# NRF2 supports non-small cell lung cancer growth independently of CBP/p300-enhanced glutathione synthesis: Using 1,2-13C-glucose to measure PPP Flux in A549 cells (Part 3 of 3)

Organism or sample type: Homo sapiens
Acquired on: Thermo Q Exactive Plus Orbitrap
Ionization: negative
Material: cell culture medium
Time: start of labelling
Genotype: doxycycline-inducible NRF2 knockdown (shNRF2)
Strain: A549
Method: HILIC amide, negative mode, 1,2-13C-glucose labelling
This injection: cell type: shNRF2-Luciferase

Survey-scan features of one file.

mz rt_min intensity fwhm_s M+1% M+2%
101.059 1.24 6.4e5 1 10 -
215.014 1.24 4.9e5 4 - -
217.119 1.24 4.4e5 1 - -
171.113 1.24 4.3e5 1 - -
418.069 1.24 4.1e5 2 19 -
211.097 1.24 3.4e5 1 - -
169.876 1.24 2.6e5 3 - -
425.123 1.24 2.5e5 5 - -
415.094 1.24 2.0e5 2 - -
159.065 1.24 1.9e5 4 - -
398.123 1.24 1.8e5 2 - -
507.056 1.24 1.7e5 2 - -
255.121 1.24 1.7e5 1 - -
440.196 1.24 1.5e5 1 - -
200.998 1.24 1.3e5 2 - -
369.068 1.24 1.2e5 2 - -
117.033 1.24 1.2e5 2 - -
168.102 1.24 1.1e5 2 - -
377.200 1.24 1.0e5 2 - -
348.042 1.24 1.0e5 8 - -
371.328 1.24 9.5e4 1 - -
128.045 1.24 9.5e4 2 - -
227.128 1.24 9.5e4 7 - -
195.102 1.24 9.1e4 2 - -
99.007 1.24 8.9e4 2 - -
498.289 1.24 8.4e4 1 - -
225.113 1.24 8.0e4 2 - -
179.034 1.24 8.0e4 2 - -
369.097 1.24 7.4e4 8 - -
184.051 1.24 7.2e4 1 - -
667.189 1.24 7.1e4 1 - -
99.044 1.24 7.1e4 7 - -
287.223 1.24 7.1e4 1 - -
115.075 1.24 1.1e6 1 10 -
88.011 1.24 1.1e6 2 - -
101.023 1.24 1.1e6 2 - -
115.039 1.24 5.0e5 13 - -
148.032 1.24 3.5e5 2 - -
208.054 1.24 2.7e5 2 - -
89.023 1.24 2.3e5 3 - -
305.096 1.24 1.8e5 2 - -
392.229 1.24 1.8e5 2 - -
187.133 1.24 1.5e5 2 - -
223.097 1.24 1.4e5 2 - -
159.102 1.24 1.3e5 2 - -
256.192 1.24 1.1e5 2 - -
619.392 1.24 1.1e5 2 - -
145.086 1.24 1.0e5 4 - -
261.109 1.24 9.8e4 2 - -
201.149 1.24 9.5e4 2 - -
365.210 1.24 8.6e4 2 - -
199.097 1.24 8.5e4 4 - -
444.406 1.24 8.5e4 1 - -
229.050 1.24 8.2e4 1 - -
287.086 1.24 7.2e4 2 - -
255.114 1.24 3.4e5 2 - -
370.108 1.24 2.4e5 2 - -
383.991 1.24 2.1e5 2 - -
101.034 1.24 1.9e5 2 - -
327.086 1.24 1.4e5 5 - -
183.102 1.24 1.1e5 3 - -
533.211 1.24 1.0e5 2 - -
135.044 1.24 8.5e4 2 - -
229.134 1.24 7.3e4 2 - -
96.968 1.24 7.2e4 5 - -
181.086 1.24 7.0e4 4 - -
295.041 1.24 7.0e4 2 - -
307.112 1.25 1.1e6 2 19 5
305.172 1.25 3.3e5 2 - -
187.060 1.25 2.0e5 2 - -
278.153 1.25 1.5e5 1 - -
506.192 1.25 1.1e5 2 - -
194.038 1.25 1.0e5 2 - -
197.118 1.25 8.7e4 7 - -
125.899 1.25 7.6e4 7 - -
342.101 1.25 7.0e4 1 - -
330.032 1.25 8.1e5 4 12 -
202.987 1.25 4.6e5 47 - -
303.013 1.25 2.8e5 5 - -
169.876 1.25 2.8e5 3 - -
201.025 1.25 2.4e5 7 - -
118.029 1.25 2.2e5 12 - -
470.215 1.25 1.5e5 2 - -
298.060 1.25 1.5e5 4 - -
302.055 1.25 1.4e5 11 - -
305.010 1.25 1.1e5 4 - -
549.103 1.25 9.3e4 2 - -
309.171 1.25 9.3e4 2 - -
185.045 1.25 8.2e4 2 - -
327.057 1.26 1.5e5 10 - -
197.092 1.26 1.0e5 3 - -
137.985 1.26 9.0e4 5 - -
249.025 1.26 2.3e5 6 - -
85.028 1.26 1.7e5 4 - -
582.377 1.26 7.0e4 1 - -
146.907 1.27 1.6e5 6 - -
196.010 1.27 1.5e5 2 - -
95.951 1.27 9.6e4 4 - -
116.971 1.27 8.9e4 2 - -
174.954 1.27 7.8e4 7 - -
172.957 1.27 8.7e5 23 - -
130.991 1.27 8.5e5 2 - -
129.018 1.27 7.0e5 3 8 -
313.931 1.27 2.8e5 6 - -
218.006 1.27 2.0e5 13 26 -
286.912 1.27 1.5e5 8 - -
328.070 1.27 1.4e5 5 - -
114.018 1.27 9.5e4 20 - -
220.995 1.27 7.6e4 7 - -
235.953 1.28 1.0e6 35 - -
134.035 1.28 6.2e5 4 - -
248.846 1.28 4.5e5 8 - -
278.000 1.28 1.9e5 10 - -
232.979 1.28 1.2e5 11 - -
299.006 1.28 8.6e4 13 - -
196.994 1.28 2.6e5 21 - -
119.975 1.28 1.3e5 34 - -
209.934 1.28 9.9e4 6 - -
156.997 1.28 2.0e5 45 - -
89.042 1.28 1.4e5 3 - -
87.007 1.29 6.0e5 4 - -
156.000 1.29 2.6e5 116 - -
173.003 1.29 1.7e5 7 - -
173.957 1.29 9.0e4 10 - -
250.981 1.29 8.0e4 8 - -
130.991 1.29 9.7e5 1 - -
154.946 1.29 1.9e5 6 - -
232.924 1.29 1.6e5 7 - -
185.081 1.29 7.3e4 9 - -
112.014 1.30 1.1e5 23 - -
229.039 1.30 9.8e4 8 - -
202.020 1.30 7.1e4 6 - -
213.055 1.30 1.5e5 12 - -
125.042 1.30 1.3e5 57 - -
153.029 1.30 1.1e5 15 - -
314.930 1.30 8.7e4 6 - -
121.028 1.31 1.6e6 3 - -
145.049 1.31 2.1e5 4 - -
137.009 1.31 1.1e5 5 - -
78.917 1.31 4.1e5 1 - -
248.948 1.32 9.3e4 7 - -
125.899 1.32 7.2e4 3 - -
157.049 1.33 1.5e5 4 - -
122.032 1.33 1.2e5 6 - -
130.991 1.34 9.8e5 5 - -
346.962 1.34 1.2e5 3 - -
165.893 1.34 5.5e5 4 - -
254.882 1.34 3.8e5 5 - -
252.884 1.34 3.8e5 4 - -
213.825 1.34 3.0e5 6 - -
222.764 1.34 8.5e4 4 - -
255.881 1.34 7.3e4 3 - -
261.729 1.34 7.1e4 3 - -
394.817 1.34 6.9e4 2 - -
163.895 1.35 5.8e5 5 - -
211.826 1.35 2.4e5 6 - -
215.824 1.35 2.2e5 6 - -
259.731 1.35 1.8e5 4 - -
348.960 1.35 1.2e5 3 - -
398.034 1.35 9.3e4 4 - -
330.861 1.35 8.6e4 3 - -
176.816 1.35 8.5e4 5 - -
211.786 1.35 8.4e4 5 - -
142.916 1.35 7.8e4 5 - -
273.984 1.35 6.9e4 3 - -
178.843 1.35 1.2e5 4 - -
392.819 1.35 1.1e5 3 - -
122.071 1.35 8.3e4 5 - -
257.733 1.35 1.7e5 3 - -
266.741 1.35 1.6e5 6 - -
169.849 1.35 8.8e4 5 - -
167.851 1.35 8.6e4 4 - -
390.821 1.35 7.5e4 5 - -
121.028 1.36 1.0e6 6 - -
268.740 1.36 1.4e5 5 - -
180.841 1.36 1.2e5 4 - -
301.889 1.36 8.1e4 5 - -
303.886 1.36 8.1e4 4 - -
264.742 1.36 7.7e4 5 - -
248.843 1.36 4.3e5 2 - -
140.985 1.36 3.1e5 18 - -
213.783 1.36 1.4e5 5 - -
122.023 1.36 1.1e5 3 - -
215.781 1.37 1.1e5 6 - -
178.814 1.37 1.0e5 6 - -
95.980 1.37 9.5e4 3 - -
332.859 1.37 9.1e4 4 - -
140.918 1.37 8.5e4 5 - -
248.849 1.38 4.0e5 2 - -
228.160 1.38 1.7e5 9 - -
119.946 1.38 3.2e5 34 - -
187.060 1.38 1.3e5 2 - -
119.016 1.39 1.1e6 70 - -
249.100 1.39 5.2e5 10 - -
126.904 1.39 1.9e5 27 - -
192.911 1.39 8.0e4 11 - -
267.233 1.39 7.5e4 12 - -
248.994 1.39 1.8e5 78 - -
438.794 1.39 1.3e5 7 - -
436.795 1.39 2.6e5 8 - -
113.060 1.40 8.6e4 4 - -
127.000 1.40 1.1e6 31 - -
227.092 1.41 1.1e5 8 - -
434.796 1.41 1.5e5 7 - -
122.023 1.41 1.3e5 3 - -
95.024 1.42 2.2e5 20 - -
169.876 1.42 1.3e5 2 - -
72.992 1.42 3.6e5 19 - -
148.969 1.43 1.0e5 9 - -
248.959 1.43 8.0e5 142 - -
105.045 1.43 8.0e4 11 - -
169.876 1.43 1.9e5 2 - -
146.907 1.44 1.7e5 4 - -
157.970 1.44 8.2e4 5 - -
297.957 1.44 6.9e4 1 - -
140.985 1.44 3.5e5 38 - -
100.003 1.44 2.7e5 16 - -
248.846 1.45 5.2e5 7 - -
143.107 1.45 4.2e5 53 - -
192.883 1.45 1.2e5 16 - -
365.267 1.45 6.9e4 3 - -
122.023 1.45 1.3e5 3 - -
130.991 1.46 9.4e5 2 - -
190.883 1.46 1.3e5 36 - -
285.271 1.46 8.1e4 7 - -
200.023 1.46 7.2e4 7 - -
116.971 1.47 1.0e5 11 - -
120.055 1.47 9.0e4 10 - -
174.954 1.47 7.3e4 3 - -
99.044 1.48 7.3e4 9 - -
111.080 1.49 9.9e4 12 - -
350.254 1.49 1.5e5 6 - -
157.993 1.49 7.1e4 9 - -
130.991 1.50 9.2e5 3 - -
168.998 1.50 2.4e5 9 - -
169.876 1.50 2.2e5 3 - -
248.998 1.50 1.1e5 11 - -
257.939 1.50 9.0e4 14 - -
138.030 1.50 8.9e4 12 - -
379.252 1.51 8.0e4 13 - -
229.020 1.51 7.4e4 8 - -
135.970 1.52 1.1e6 24 - -
349.251 1.52 5.8e5 10 - -
249.099 1.52 5.1e5 12 - -
371.255 1.52 2.2e5 14 - -
112.984 1.52 6.3e5 8 - -
73.028 1.52 6.1e5 11 - -
256.961 1.52 7.3e4 24 - -
155.070 1.53 3.2e5 15 - -
248.948 1.53 1.1e5 8 - -
266.078 1.53 8.0e4 12 - -
109.039 1.53 4.3e5 24 - -
135.019 1.53 1.4e5 17 - -
606.851 1.54 7.2e4 4 - -
130.991 1.54 9.2e5 1 - -
370.916 1.54 7.7e4 18 - -
137.023 1.54 7.6e4 5 - -
229.050 1.54 7.4e4 6 - -
210.025 1.55 1.9e5 6 - -
92.024 1.55 1.9e5 25 - -
146.907 1.55 1.2e5 2 - -
207.050 1.55 3.4e5 7 - -
95.980 1.55 8.9e4 7 - -
183.006 1.56 3.1e5 7 - -
68.013 1.56 1.3e5 8 - -
265.148 1.56 8.0e4 8 - -
193.035 1.57 7.6e4 8 - -
268.094 1.57 7.3e4 6 - -
91.029 1.58 7.3e5 60 - -
248.943 1.58 9.1e4 4 - -
125.899 1.58 7.2e4 9 - -
339.326 1.58 7.0e4 8 - -
129.018 1.58 1.8e5 10 - -
114.026 1.59 4.7e5 3 - -
173.117 1.60 1.4e5 6 - -
143.020 1.60 7.6e4 9 - -
75.007 1.60 4.3e5 29 - -
209.045 1.60 2.6e5 8 - -
146.907 1.60 1.3e5 5 - -
153.029 1.60 1.1e5 17 - -
99.007 1.60 7.1e4 7 - -
177.039 1.61 2.7e5 26 - -
147.029 1.61 2.6e5 8 - -
249.104 1.61 2.3e5 1 - -
185.003 1.61 1.1e5 6 - -
128.009 1.61 9.1e4 2 - -
267.047 1.62 2.2e5 13 - -
111.019 1.62 2.3e5 6 - -
132.037 1.63 7.9e5 2 - -
169.876 1.63 2.1e5 2 - -
92.024 1.63 1.3e5 6 - -
147.976 1.64 7.7e4 5 - -
115.075 1.64 4.1e5 20 10 -
248.943 1.64 7.0e4 5 - -
169.992 1.65 2.8e5 114 - -
237.061 1.65 1.2e5 8 - -
185.081 1.65 8.8e4 9 - -
112.984 1.65 6.1e5 12 - -
248.845 1.65 5.2e5 17 - -
172.021 1.65 2.3e5 7 - -
214.144 1.65 2.3e5 8 - -
248.948 1.65 1.0e5 3 - -
249.002 1.65 8.0e4 8 - -
127.947 1.65 7.2e4 2 - -
117.018 1.66 2.0e5 10 - -
434.251 1.66 1.4e5 13 - -
125.899 1.66 7.2e4 11 - -
174.995 1.67 2.4e5 6 - -
169.876 1.67 1.7e5 1 - -
158.005 1.67 7.4e4 7 - -
89.014 1.67 6.8e5 4 - -
87.007 1.67 5.8e5 10 - -
203.026 1.67 1.4e5 4 - -
241.108 1.67 1.1e5 8 - -
162.939 1.67 8.9e4 9 - -
132.037 1.67 1.4e6 3 6 -
130.991 1.67 9.2e5 1 - -
192.066 1.67 7.1e5 9 13 -
270.073 1.67 3.4e5 6 - -
184.084 1.67 1.5e5 12 - -
99.007 1.67 7.1e4 1 - -
249.970 1.68 7.9e5 146 - -
220.060 1.68 1.8e5 10 - -
240.028 1.68 8.2e4 19 - -
279.160 1.69 2.5e5 9 - -
131.034 1.69 1.6e5 15 - -
285.084 1.69 7.8e4 6 - -
130.991 1.69 8.1e5 1 - -
217.020 1.69 5.9e5 16 - -
147.962 1.69 7.5e4 8 - -
101.023 1.70 9.0e5 6 - -
149.044 1.70 1.2e5 4 - -
280.163 1.70 7.9e4 6 - -
128.034 1.71 9.9e4 7 - -
88.011 1.71 1.0e6 6 - -
249.098 1.71 5.2e5 6 - -
142.019 1.71 3.2e5 112 - -
248.850 1.71 1.9e5 2 - -
102.026 1.71 1.2e5 8 - -
178.842 1.71 7.4e4 10 - -
228.027 1.71 7.2e4 8 - -
220.995 1.71 6.9e4 2 - -
137.966 1.71 6.9e4 19 - -
89.023 1.71 6.5e5 16 - -
239.068 1.71 4.1e5 15 - -
94.979 1.72 1.5e6 2 - -
179.046 1.72 1.5e6 16 - -
130.991 1.72 9.0e5 2 - -
90.026 1.72 4.0e5 15 - -
169.876 1.72 2.1e5 5 - -
126.904 1.72 2.1e5 22 - -
119.025 1.72 2.1e5 15 - -
120.037 1.72 1.3e5 19 - -
86.031 1.73 4.3e5 16 - -
96.975 1.73 8.2e4 5 - -
176.038 1.73 1.3e5 5 - -
88.011 1.74 1.0e6 2 - -
150.048 1.74 9.3e5 16 5 -
113.023 1.74 3.8e5 15 - -
72.016 1.74 2.8e5 15 - -
222.052 1.74 1.0e5 14 - -
118.021 1.74 3.3e5 16 - -
225.052 1.74 2.4e5 17 - -
248.948 1.74 8.7e4 2 - -
257.053 1.75 1.3e6 13 - -
180.037 1.75 7.5e4 3 - -
184.009 1.75 1.0e5 6 - -
180.050 1.75 9.7e4 10 - -
255.047 1.76 1.1e5 11 - -
232.031 1.76 2.4e5 12 - -
230.034 1.77 6.1e5 13 - -
216.027 1.77 9.0e4 14 - -
71.013 1.77 4.2e5 17 - -
249.002 1.78 9.3e4 5 - -
208.072 1.78 8.1e4 9 - -
249.102 1.78 5.0e5 2 - -
60.031 1.78 1.3e5 2 - -
258.057 1.78 8.2e4 10 - -
262.091 1.78 1.8e5 6 - -
323.961 1.78 7.2e4 11 - -
299.259 1.79 6.9e4 15 - -
235.072 1.80 7.7e4 12 - -
379.252 1.80 7.4e4 14 - -
305.010 1.80 7.3e4 3 - -
392.846 1.81 1.5e5 17 - -
120.015 1.81 7.5e4 29 - -
278.972 1.82 7.5e4 3 - -
178.842 1.82 7.4e4 10 - -
248.846 1.82 5.1e5 10 - -
261.134 1.82 1.2e5 8 - -
89.020 1.82 1.1e5 17 - -
294.982 1.82 1.1e5 11 - -
92.024 1.83 1.3e5 21 - -
116.971 1.83 8.1e4 4 - -
159.102 1.83 1.0e5 8 - -
211.097 1.84 9.6e4 12 - -
267.233 1.84 7.4e4 3 - -
169.876 1.84 2.0e5 1 - -
168.066 1.84 1.3e5 8 - -
89.014 1.85 4.1e5 4 - -
